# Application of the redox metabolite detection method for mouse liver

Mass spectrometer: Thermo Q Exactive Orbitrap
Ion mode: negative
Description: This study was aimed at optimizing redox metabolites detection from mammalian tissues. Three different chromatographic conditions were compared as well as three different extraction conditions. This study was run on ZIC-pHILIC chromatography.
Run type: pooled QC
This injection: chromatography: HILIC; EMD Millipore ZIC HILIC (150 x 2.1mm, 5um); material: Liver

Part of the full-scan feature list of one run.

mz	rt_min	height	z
282.252	4.22	3.2e5	-
584.978	4.22	2.0e5	-
110.976	4.22	1.4e5	-
343.968	4.22	1.4e5	-
267.233	4.22	1.2e5	-
395.995	4.22	1.1e5	-
160.062	4.22	1.1e5	-
312.172	4.22	1.1e5	-
164.989	4.22	9.0e4	-
227.072	4.22	6.9e4	-
472.942	4.22	6.5e4	-
258.094	4.22	5.9e4	-
395.169	4.22	5.6e4	-
532.946	4.22	5.2e4	-
243.990	4.22	4.8e4	-
394.878	4.22	4.5e4	-
506.948	4.24	2.5e5	-
269.249	4.24	2.3e5	1
185.009	4.24	1.1e5	-
121.041	4.24	9.2e4	-
101.024	4.24	9.2e4	-
239.202	4.24	8.8e4	-
213.186	4.24	8.5e4	-
371.066	4.24	5.0e4	-
461.983	4.24	4.5e4	-
299.044	4.24	3.2e4	-
428.933	4.27	6.7e4	-
116.935	4.27	4.7e4	-
395.030	4.27	4.7e4	-
585.981	4.27	4.5e4	-
170.028	4.27	4.4e4	-
268.236	4.27	4.1e4	-
167.005	4.29	9.5e4	-
250.145	4.29	6.8e4	-
345.088	4.29	4.8e4	-
278.983	4.29	4.5e4	-
224.083	4.29	4.0e4	-
507.950	4.29	3.9e4	-
72.993	4.29	3.8e4	-
269.212	4.29	3.5e4	-
294.180	4.29	3.2e4	-
258.091	4.29	2.9e4	-
313.165	4.29	2.8e4	-
306.967	4.31	5.3e4	-
153.992	4.32	1.8e5	-
264.161	4.32	1.1e5	-
235.170	4.32	1.0e5	-
856.889	4.32	4.9e4	-
395.055	4.32	4.5e4	-
149.995	4.32	4.3e4	-
394.885	4.32	4.3e4	-
205.974	4.32	4.1e4	-
228.007	4.32	4.0e4	-
189.004	4.32	3.9e4	-
185.118	4.32	3.7e4	-
298.047	4.32	3.4e4	-
556.327	4.32	3.2e4	-
461.983	4.32	2.8e4	-
171.066	4.34	6.9e4	-
821.578	4.34	6.2e4	-
220.147	4.34	5.2e4	-
394.751	4.34	3.2e4	-
456.940	4.37	1.3e5	-
127.076	4.37	4.3e4	-
124.987	4.37	3.9e4	-
159.066	4.37	3.6e4	-
177.979	4.37	3.5e4	-
149.010	4.37	3.2e4	-
818.559	4.39	1.3e5	1
297.244	4.39	4.7e4	-
288.917	4.39	4.3e4	-
460.331	4.39	3.2e4	-
244.986	4.39	2.8e4	-
225.186	4.42	7.2e4	-
219.107	4.42	6.2e4	-
93.001	4.42	3.8e4	-
149.097	4.42	3.8e4	-
395.175	4.44	2.6e4	-
163.113	4.44	4.3e4	-
113.061	4.44	4.2e4	-
472.913	4.44	3.9e4	-
246.023	4.44	3.9e4	-
93.019	4.44	3.8e4	-
846.593	4.44	3.8e4	-
94.993	4.44	3.5e4	-
151.076	4.44	3.3e4	-
465.304	4.44	2.8e4	-
344.970	4.44	2.6e4	-
553.004	4.46	6.3e4	-
74.991	4.47	8.9e4	-
111.045	4.47	3.9e4	-
221.182	4.47	3.7e4	-
268.236	4.47	3.6e4	-
283.256	4.47	3.3e4	-
211.010	4.47	3.3e4	-
277.019	4.47	3.2e4	-
91.040	4.47	2.7e4	-
257.996	4.49	1.2e5	-
257.963	4.49	5.0e4	-
305.212	4.49	4.4e4	-
554.009	4.49	2.5e4	-
273.006	4.52	2.9e5	-
137.036	4.52	8.8e4	-
88.004	4.52	5.3e4	-
173.008	4.52	4.2e4	-
127.077	4.52	3.9e4	-
241.145	4.52	3.9e4	-
425.125	4.52	3.4e4	-
395.015	4.52	3.0e4	-
154.981	4.52	3.0e4	-
234.158	4.52	2.8e4	-
244.130	4.52	2.7e4	-
230.008	4.54	2.0e5	-
199.018	4.54	1.4e5	-
196.041	4.54	9.0e4	-
196.011	4.54	4.7e4	-
185.082	4.54	4.6e4	-
201.002	4.54	3.8e4	-
311.995	4.54	3.4e4	-
154.015	4.54	2.9e4	-
294.135	4.54	2.7e4	-
561.992	4.57	3.0e5	1
95.980	4.57	1.8e5	-
319.003	4.57	1.6e5	1
116.960	4.57	9.2e4	-
761.971	4.57	9.1e4	1
114.936	4.57	8.1e4	-
172.142	4.57	5.8e4	-
424.967	4.57	5.7e4	-
258.000	4.57	5.4e4	-
365.992	4.57	5.3e4	-
309.280	4.57	3.8e4	-
194.082	4.57	3.8e4	-
499.971	4.57	3.8e4	-
256.974	4.57	3.7e4	-
150.002	4.57	3.4e4	-
400.949	4.57	3.1e4	-
167.038	4.57	3.0e4	-
395.053	4.57	3.0e4	-
255.032	4.57	2.8e4	-
163.040	4.57	2.7e4	-
494.891	4.59	4.0e4	-
145.051	4.59	3.4e5	-
277.009	4.59	2.6e5	1
217.020	4.59	1.7e5	-
170.020	4.59	1.3e5	-
780.952	4.59	9.1e4	-
153.992	4.59	7.9e4	-
123.009	4.59	5.2e4	-
274.006	4.59	5.2e4	-
145.123	4.59	5.0e4	-
199.022	4.59	4.9e4	-
173.009	4.59	3.0e4	-
689.188	4.59	2.7e4	-
236.097	4.59	2.7e4	-
230.019	4.59	2.6e4	-
277.018	4.61	5.6e4	-
111.020	4.62	3.2e5	-
384.975	4.62	2.0e5	1
126.986	4.62	1.5e5	-
530.018	4.62	1.5e5	-
177.092	4.62	1.1e5	-
340.204	4.62	7.1e4	-
246.018	4.62	6.7e4	-
416.093	4.62	6.4e4	-
88.040	4.62	5.8e4	-
629.151	4.62	5.1e4	-
200.010	4.62	4.5e4	-
802.933	4.62	4.4e4	-
563.987	4.62	4.3e4	-
214.010	4.62	3.6e4	-
187.098	4.62	3.6e4	-
131.071	4.62	3.1e4	-
149.061	4.62	3.0e4	-
122.033	4.62	2.7e4	-
298.157	4.62	2.5e4	-
425.989	4.64	1.3e5	1
273.998	4.64	9.8e4	-
130.051	4.64	8.3e4	-
95.014	4.64	5.1e4	-
93.001	4.64	4.8e4	-
122.001	4.64	4.7e4	-
203.995	4.64	3.6e4	-
116.080	4.64	3.3e4	-
344.036	4.64	3.2e4	-
842.561	4.64	2.9e4	-
84.331	4.64	2.9e4	-
136.040	4.64	2.8e4	-
440.942	4.64	2.7e4	-
173.082	4.64	2.6e4	-
270.042	4.67	8.1e4	-
135.045	4.67	6.5e4	-
163.040	4.67	3.5e4	-
187.109	4.67	3.0e4	-
675.173	4.67	2.5e4	-
231.012	4.69	4.4e4	-
96.985	4.69	3.3e4	-
130.931	4.69	3.2e4	-
111.994	4.69	3.1e4	-
238.128	4.69	2.8e4	-
821.578	4.69	2.7e4	-
247.011	4.69	2.7e4	-
96.970	4.69	2.6e4	-
394.944	4.72	1.4e5	-
316.040	4.72	4.6e4	-
127.040	4.72	4.2e4	-
182.989	4.72	3.8e4	-
311.296	4.72	3.5e4	-
166.041	4.72	3.2e4	-
586.990	4.72	3.2e4	-
111.045	4.72	3.0e4	-
130.993	4.72	2.7e4	-
112.052	4.74	7.8e4	-
286.919	4.74	6.8e4	-
431.588	4.74	4.4e4	-
93.018	4.74	3.2e4	-
154.943	4.74	2.5e4	-
414.096	4.77	2.0e5	1
93.035	4.77	1.6e5	-
105.936	4.77	5.8e4	-
215.995	4.77	4.5e4	-
116.934	4.77	3.9e4	-
112.040	4.77	3.6e4	-
410.088	4.77	3.4e4	-
159.066	4.77	3.1e4	-
86.025	4.77	2.9e4	-
115.004	4.79	7.4e4	-
169.123	4.79	3.2e4	-
199.098	4.79	2.7e4	-
185.969	4.79	2.6e4	-
162.958	4.79	2.6e4	-
147.045	4.82	8.7e4	-
607.063	4.82	7.0e4	-
92.022	4.82	6.5e4	-
202.036	4.82	3.4e4	-
467.052	4.82	3.2e4	-
207.012	4.82	2.8e4	-
197.032	4.84	8.2e4	-
196.029	4.84	6.3e4	-
459.327	4.84	5.9e4	-
257.970	4.84	4.9e4	-
294.180	4.84	4.3e4	-
299.035	4.84	3.7e4	-
93.019	4.84	3.5e4	-
298.047	4.84	3.5e4	-
244.985	4.84	3.1e4	-
394.915	4.84	2.7e4	-
301.011	4.84	2.7e4	-
169.098	4.87	3.7e4	-
254.698	4.89	1.1e5	-
104.043	4.89	8.7e4	-
194.082	4.89	4.8e4	-
163.113	4.89	3.2e4	-
257.963	4.89	2.8e4	-
683.002	4.91	3.2e4	1
487.132	4.92	9.8e4	1
200.174	4.92	8.6e4	-
408.142	4.92	8.1e4	1
495.118	4.92	5.6e4	-
196.011	4.92	5.3e4	-
149.097	4.92	4.1e4	-
583.270	4.92	3.2e4	-
114.020	4.92	2.5e4	-
569.255	4.94	5.1e4	1
265.148	4.94	3.5e5	-
174.099	4.94	2.3e5	-
166.054	4.94	2.3e5	-
293.176	4.94	1.8e5	-
279.039	4.94	1.0e5	-
281.018	4.94	6.4e4	-
425.014	4.94	4.7e4	-
856.889	4.94	4.0e4	-
170.028	4.94	3.9e4	-
371.009	4.94	3.8e4	-
394.923	4.94	3.8e4	-
120.999	4.94	3.7e4	-
189.004	4.94	3.7e4	-
187.098	4.94	3.4e4	-
277.944	4.94	3.2e4	-
277.996	4.94	3.2e4	-
93.019	4.94	3.2e4	-
207.012	4.94	3.1e4	-
305.970	4.94	2.7e4	-
185.969	4.94	2.7e4	-
395.015	4.94	2.6e4	-
305.037	4.97	1.2e5	-
555.239	4.97	5.5e4	-
411.124	4.97	5.1e4	-
353.201	4.97	4.5e4	-
321.011	4.97	4.2e4	-
257.240	4.97	4.0e4	-
143.035	4.97	3.1e4	-
252.073	4.97	2.8e4	-
443.075	4.99	3.0e4	-
89.020	4.99	9.0e4	-
244.066	4.99	8.0e4	-
201.058	4.99	7.7e4	-
341.080	4.99	7.1e4	-
509.218	4.99	6.2e4	1
411.110	4.99	5.1e4	-
269.212	4.99	3.3e4	-
222.982	4.99	3.1e4	-
96.970	4.99	2.6e4	-
292.964	4.99	2.5e4	-
344.036	5.02	5.3e4	-
266.048	5.02	4.6e4	-
213.143	5.02	2.9e4	-
131.071	5.02	2.7e4	-
96.977	5.04	1.2e5	-
179.989	5.04	9.5e4	-
444.090	5.04	9.1e4	1
281.036	5.04	4.6e4	-
183.103	5.04	3.3e4	-
241.048	5.04	3.0e4	-
197.155	5.04	3.0e4	-
93.019	5.04	2.8e4	-
223.134	5.04	2.8e4	-
112.040	5.04	2.7e4	-
156.943	5.04	2.6e4	-
144.030	5.04	2.6e4	-
267.144	5.04	2.5e4	-
89.021	5.07	3.4e5	-
257.967	5.07	4.4e4	-
249.150	5.09	6.3e4	-
206.950	5.09	3.2e4	-
203.104	5.09	3.0e4	-
460.331	5.09	3.0e4	-
324.094	5.09	2.9e4	-
199.038	5.12	9.0e4	-
221.182	5.12	3.6e4	-
298.047	5.12	3.2e4	-
123.056	5.12	3.2e4	-
160.062	5.14	9.2e4	-
425.060	5.14	4.7e4	-
245.030	5.14	4.7e4	-
257.996	5.14	3.3e4	-
538.885	5.14	2.9e4	-
156.030	5.17	1.4e5	-
188.939	5.17	9.2e4	-
89.015	5.17	6.5e4	-
173.082	5.17	4.9e4	-
269.212	5.17	3.6e4	-
166.041	5.17	3.5e4	-
96.009	5.17	3.3e4	-
222.016	5.17	2.7e4	-
268.236	5.17	2.6e4	-
179.056	5.17	2.5e4	-
583.015	5.19	1.5e5	1
598.975	5.19	4.2e4	-
582.019	5.19	3.8e4	-
189.058	5.19	1.7e5	-
197.006	5.19	7.7e4	-
432.921	5.19	7.0e4	-
522.911	5.19	6.3e4	-
169.087	5.19	6.2e4	-
89.033	5.19	6.0e4	-
90.031	5.19	5.6e4	-
298.990	5.19	5.4e4	-
185.009	5.19	5.2e4	-
472.913	5.19	4.6e4	-
238.128	5.19	4.0e4	-
255.032	5.19	3.9e4	-
293.052	5.19	3.5e4	-
137.024	5.19	3.5e4	-
309.985	5.19	3.3e4	-
130.931	5.19	3.3e4	-
327.180	5.19	3.1e4	-
172.987	5.19	3.1e4	-
89.038	5.19	3.0e4	-
96.985	5.19	3.0e4	-
220.936	5.19	2.9e4	-
89.047	5.22	7.5e4	-
163.113	5.22	3.0e4	-
92.025	5.22	2.8e4	-
352.971	5.22	2.6e4	-
151.040	5.24	1.1e5	-
89.033	5.24	7.6e4	-
244.906	5.24	4.3e4	-
212.980	5.24	2.8e4	-
162.960	5.27	4.6e4	-
288.986	5.27	4.6e4	-
234.158	5.27	3.6e4	-
157.013	5.29	2.4e5	-
122.968	5.29	9.9e4	-
89.047	5.29	8.5e4	-
89.001	5.29	8.0e4	-
220.009	5.29	6.3e4	-
270.975	5.29	5.0e4	-
124.004	5.29	4.9e4	-
107.050	5.29	3.4e4	-
131.071	5.29	3.2e4	-
149.995	5.29	3.1e4	-
298.914	5.29	3.1e4	-
179.056	5.29	3.1e4	-
111.045	5.29	3.0e4	-
301.057	5.29	3.0e4	-
262.977	5.31	2.8e4	-
426.937	5.32	3.1e5	1
87.009	5.32	2.3e5	-
583.015	5.32	2.1e5	1
